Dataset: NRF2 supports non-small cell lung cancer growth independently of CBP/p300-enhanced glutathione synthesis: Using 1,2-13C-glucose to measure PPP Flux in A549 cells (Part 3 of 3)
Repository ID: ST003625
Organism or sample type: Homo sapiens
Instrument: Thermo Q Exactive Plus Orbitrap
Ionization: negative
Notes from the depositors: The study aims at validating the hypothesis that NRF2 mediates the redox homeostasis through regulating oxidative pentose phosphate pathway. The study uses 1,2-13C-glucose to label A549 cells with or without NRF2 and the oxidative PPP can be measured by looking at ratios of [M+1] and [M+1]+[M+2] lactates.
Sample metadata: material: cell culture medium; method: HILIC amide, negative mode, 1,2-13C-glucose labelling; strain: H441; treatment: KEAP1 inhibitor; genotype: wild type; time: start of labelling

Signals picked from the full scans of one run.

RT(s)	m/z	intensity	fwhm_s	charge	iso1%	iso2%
170	177.077	4.3e5	4	-	-	-
170	149.046	4.1e5	4	-	-	-
170	202.073	3.2e5	4	-	-	-
170	198.078	2.8e5	2	-	-	-
170	190.073	2.5e5	4	-	-	-
170	107.037	2.2e5	5	-	-	-
170	166.061	2.0e5	4	-	-	-
170	225.089	1.8e5	2	-	-	-
170	194.973	1.2e5	7	-	-	-
170	131.043	9.0e4	3	-	-	-
170	255.100	8.1e4	4	-	-	-
170	226.058	7.5e4	4	-	-	-
170	199.073	7.4e4	4	-	-	-
170	256.069	7.4e4	8	-	-	-
170	137.054	7.3e4	3	-	-	-
170	68.013	9.4e5	2	-	-	-
170	110.035	6.9e5	5	-	-	-
170	152.046	1.7e5	5	-	-	-
170	162.077	9.1e4	4	-	-	-
170	204.088	1.0e5	3	-	-	-
171	125.034	2.3e5	4	-	-	-
171	134.063	1.0e5	2	-	-	-
171	125.899	8.0e4	3	-	-	-
171	155.045	7.9e4	6	-	-	-
172	163.062	1.1e6	4	1	7	-
172	122.035	9.4e5	4	-	-	-
172	105.045	8.9e5	4	-	-	-
172	134.035	8.0e5	4	1	6	-
172	116.024	7.9e5	4	-	-	-
172	159.067	7.6e5	4	-	-	-
172	186.078	6.1e5	4	1	9	-
172	107.024	6.0e5	3	-	-	-
172	175.062	5.7e5	4	-	-	-
172	121.040	4.3e5	4	-	-	-
172	162.066	4.2e5	4	-	-	-
172	90.008	4.1e5	3	-	-	-
172	146.071	3.9e5	4	-	-	-
172	108.019	3.6e5	4	-	-	-
172	187.062	3.6e5	4	-	-	-
172	161.046	3.2e5	4	-	-	-
172	160.051	2.9e5	4	-	-	-
172	210.078	2.8e5	4	-	-	-
172	142.040	2.8e5	4	-	-	-
172	169.051	2.6e5	2	-	-	-
172	119.024	2.5e5	3	-	-	-
172	133.040	2.4e5	4	-	-	-
172	184.062	2.4e5	4	-	-	-
172	156.056	2.3e5	4	-	-	-
172	185.082	2.3e5	4	-	-	-
172	216.089	2.3e5	4	-	-	-
172	164.046	2.2e5	4	-	-	-
172	89.013	2.0e5	4	-	-	-
172	146.035	2.0e5	4	-	-	-
172	115.029	1.9e5	2	-	-	-
172	117.020	1.8e5	2	-	-	-
172	201.077	1.8e5	4	-	-	-
172	173.046	1.7e5	4	-	-	-
172	196.062	1.7e5	4	-	-	-
172	228.089	1.7e5	4	-	-	-
172	160.062	1.6e5	4	-	-	-
172	117.045	1.6e5	4	-	-	-
172	212.094	1.6e5	4	-	-	-
172	174.066	1.5e5	4	-	-	-
172	237.089	1.5e5	5	-	-	-
172	188.057	1.4e5	2	-	-	-
172	143.035	1.4e5	2	-	-	-
172	170.046	1.2e5	2	-	-	-
172	164.082	1.1e5	4	-	-	-
172	226.073	1.0e5	2	-	-	-
172	241.084	1.0e5	2	-	-	-
172	147.030	1.0e5	2	-	-	-
172	172.051	1.0e5	4	-	-	-
172	199.062	9.3e4	4	-	-	-
172	238.058	8.9e4	2	-	-	-
172	218.068	8.9e4	2	-	-	-
172	126.030	8.7e4	6	-	-	-
172	137.046	8.7e4	5	-	-	-
172	197.082	8.5e4	3	-	-	-
172	181.051	8.3e4	4	-	-	-
172	176.057	8.1e4	4	-	-	-
172	155.035	1.7e5	4	-	-	-
172	239.105	1.2e5	4	-	-	-
172	191.057	1.2e5	5	-	-	-
172	203.093	1.1e5	4	-	-	-
172	229.084	9.6e4	2	-	-	-
172	116.970	1.1e5	10	-	-	-
172	120.056	1.5e6	4	1	6	-
172	92.024	1.4e6	2	-	-	-
172	148.051	1.3e6	4	1	6	-
172	136.051	1.2e6	4	-	-	-
172	118.040	1.1e6	4	-	-	-
172	131.035	1.1e6	4	-	-	-
172	171.067	1.0e6	4	1	10	-
172	157.051	1.0e6	4	1	8	-
172	97.039	9.8e5	2	-	-	-
172	123.055	8.2e5	4	-	-	-
172	133.051	7.3e5	4	-	-	-
172	150.066	7.0e5	4	-	-	-
172	95.024	6.9e5	5	-	-	-
172	82.029	6.2e5	3	-	-	-
